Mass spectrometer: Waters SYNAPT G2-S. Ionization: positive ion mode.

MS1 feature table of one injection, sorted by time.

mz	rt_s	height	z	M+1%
77.039	384	2.9e2	-	-
364.531	384	2.7e2	-	-
593.061	387	4.6e2	-	-
510.006	387	4.1e2	-	-
873.965	387	4.1e2	-	-
469.103	387	4.0e2	-	-
775.038	387	2.7e2	-	-
275.083	388	4.0e2	-	-
359.102	388	4.0e2	-	-
253.101	388	3.1e2	-	-
581.043	388	3.0e2	-	-
790.102	388	2.6e2	-	-
450.017	388	4.6e2	-	-
541.143	388	3.7e2	-	-
437.119	388	3.6e2	-	-
633.070	388	3.0e2	-	-
873.601	388	2.7e2	2	100
149.024	388	2.6e2	-	-
457.548	388	5.0e2	-	-
457.049	388	4.5e2	-	-
165.038	388	4.4e2	-	-
375.561	388	4.0e2	-	-
203.082	388	3.4e2	-	-
159.059	388	4.3e2	-	-
312.052	388	3.9e2	-	-
483.074	388	3.3e2	-	-
893.118	388	3.2e2	2	90
874.068	388	3.1e2	-	-
118.066	389	3.8e2	-	-
873.669	389	2.8e2	-	-
487.120	389	2.8e2	-	-
342.097	389	2.7e2	-	-
884.150	389	2.6e2	-	-
792.177	389	2.4e2	-	-
932.088	389	3.6e2	-	-
922.088	389	3.1e2	-	-
485.522	389	2.5e2	-	-
914.599	389	2.3e2	-	-
894.618	390	3.1e2	-	-
359.106	390	3.0e2	-	-
469.549	390	3.7e2	-	-
459.555	390	3.7e2	-	-
913.615	391	4.2e2	-	-
883.122	391	3.8e2	-	-
469.097	391	3.2e2	-	-
323.086	391	2.5e2	-	-
371.226	393	2.7e2	-	-
905.119	393	2.7e2	-	-
935.086	393	4.4e2	-	-
459.059	394	3.8e2	-	-
750.114	394	4.1e2	-	-
933.070	394	3.1e2	-	-
894.624	394	2.4e2	-	-
474.520	394	5.1e2	2	48
924.088	394	4.9e2	-	-
921.086	394	4.5e2	-	-
938.101	394	2.5e2	-	-
467.042	395	4.7e2	-	-
927.099	395	3.1e2	-	-
914.117	395	2.5e2	-	-
755.102	395	4.9e2	-	-
297.029	395	2.4e2	-	-
485.514	395	3.7e2	-	-
876.161	395	3.2e2	-	-
918.106	395	2.6e2	-	-
448.571	397	4.3e2	-	-
265.083	397	3.7e2	-	-
943.064	397	3.3e2	-	-
934.074	397	3.0e2	-	-
924.598	397	2.9e2	-	-
750.109	397	5.0e2	-	-
430.038	397	4.7e2	-	-
927.092	397	3.1e2	-	-
755.109	397	2.6e2	-	-
529.985	397	3.7e2	-	-
924.585	397	2.6e2	-	-
938.086	397	2.4e2	-	-
165.037	397	2.3e2	-	-
459.062	397	4.6e2	-	-
458.082	397	2.4e2	-	-
367.150	397	5.1e2	-	-
501.075	398	4.6e2	-	-
914.153	398	3.6e2	-	-
917.097	398	3.3e2	-	-
932.582	398	2.9e2	-	-
342.096	398	2.3e2	-	-
883.627	398	2.3e2	-	-
914.101	398	5.4e2	-	-
477.532	398	4.9e2	-	-
921.088	398	4.6e2	-	-
457.050	398	3.4e2	-	-
448.563	398	3.7e2	-	-
912.101	398	3.6e2	-	-
810.137	398	3.4e2	-	-
924.596	398	2.9e2	2	97
938.090	398	3.2e2	-	-
297.029	398	3.0e2	-	-
921.589	398	2.4e2	2	124
771.128	399	4.6e2	-	-
917.117	399	4.6e2	-	-
469.553	399	4.5e2	-	-
914.162	399	4.1e2	-	-
810.126	399	3.3e2	-	-
905.121	399	2.3e2	-	-
457.550	401	2.5e2	-	-
954.054	403	4.5e2	1	30
766.112	403	3.5e2	-	-
954.066	404	3.3e2	1	42
363.137	404	2.3e2	-	-
432.281	404	4.3e2	-	-
448.063	404	3.8e2	-	-
766.102	404	3.8e2	-	-
365.105	404	3.1e2	-	-
194.119	404	3.9e2	-	-
870.134	405	4.7e2	-	-
415.254	405	3.1e2	-	-
214.955	405	2.9e2	-	-
976.045	405	2.3e2	-	-
771.126	405	2.3e2	-	-
459.055	405	2.3e2	-	-
371.230	405	2.7e2	-	-
445.122	406	2.6e2	-	-
150.113	406	3.6e2	-	-
264.090	407	2.6e2	-	-
916.121	407	3.2e2	-	-
256.967	407	3.2e2	-	-
477.531	407	3.2e2	-	-
448.070	407	2.7e2	-	-
183.114	407	2.5e2	-	-
770.113	407	3.7e2	-	-
463.129	408	3.2e2	-	-
592.063	409	2.3e2	-	-
111.092	409	2.7e2	-	-
456.553	409	3.5e2	-	-
477.533	409	2.8e2	-	-
875.154	409	2.4e2	-	-
445.117	409	4.5e2	-	-
194.117	410	5.3e2	-	-
474.523	410	4.1e2	-	-
427.573	410	4.4e2	-	-
870.131	410	2.9e2	-	-
128.954	410	2.7e2	-	-
448.562	410	2.6e2	-	-
171.151	410	2.4e2	-	-
194.119	410	4.2e2	-	-
438.078	411	4.4e2	-	-
457.582	411	4.1e2	-	-
456.054	414	4.7e2	-	-
770.130	414	2.9e2	-	-
448.070	414	3.0e2	-	-
447.563	414	4.6e2	-	-
458.554	415	2.6e2	-	-
140.002	416	4.9e2	-	-
429.037	416	3.5e2	-	-
874.158	416	3.9e2	-	-
171.150	416	3.2e2	-	-
459.277	417	3.1e2	-	-
410.027	417	2.8e2	-	-
429.040	418	2.8e2	-	-
128.955	418	2.6e2	-	-
438.081	418	2.8e2	-	-
477.531	418	2.8e2	-	-
194.118	418	4.1e2	-	-
466.547	419	2.6e2	-	-
474.524	420	2.6e2	-	-
910.097	420	2.4e2	-	-
769.135	420	3.8e2	-	-
466.543	421	2.4e2	-	-
410.025	421	2.3e2	-	-
894.136	422	2.7e2	-	-
432.282	422	2.5e2	-	-
140.001	422	4.0e2	-	-
256.965	422	5.3e2	-	-
150.112	423	3.5e2	-	-
455.555	423	3.1e2	-	-
124.025	424	4.7e2	-	-
365.158	424	3.4e2	-	-
456.553	424	2.4e2	-	-
873.153	424	4.6e2	-	-
150.114	425	3.2e2	-	-
397.096	427	4.9e2	-	-
171.150	427	2.5e2	-	-
836.139	427	2.3e2	-	-
263.088	428	3.9e2	-	-
814.162	428	3.4e2	-	-
365.153	428	3.3e2	-	-
455.551	428	3.0e2	-	-
128.954	428	2.4e2	-	-
543.100	428	2.9e2	-	-
445.118	429	2.3e2	-	-
136.062	430	5.2e2	-	-
415.568	430	2.8e2	-	-
214.956	430	2.5e2	-	-
872.159	430	4.6e2	1	38
136.064	430	3.2e2	-	-
476.306	431	4.4e2	-	-
214.954	431	2.3e2	-	-
415.568	432	3.7e2	-	-
275.048	432	3.0e2	-	-
256.964	432	4.4e2	-	-
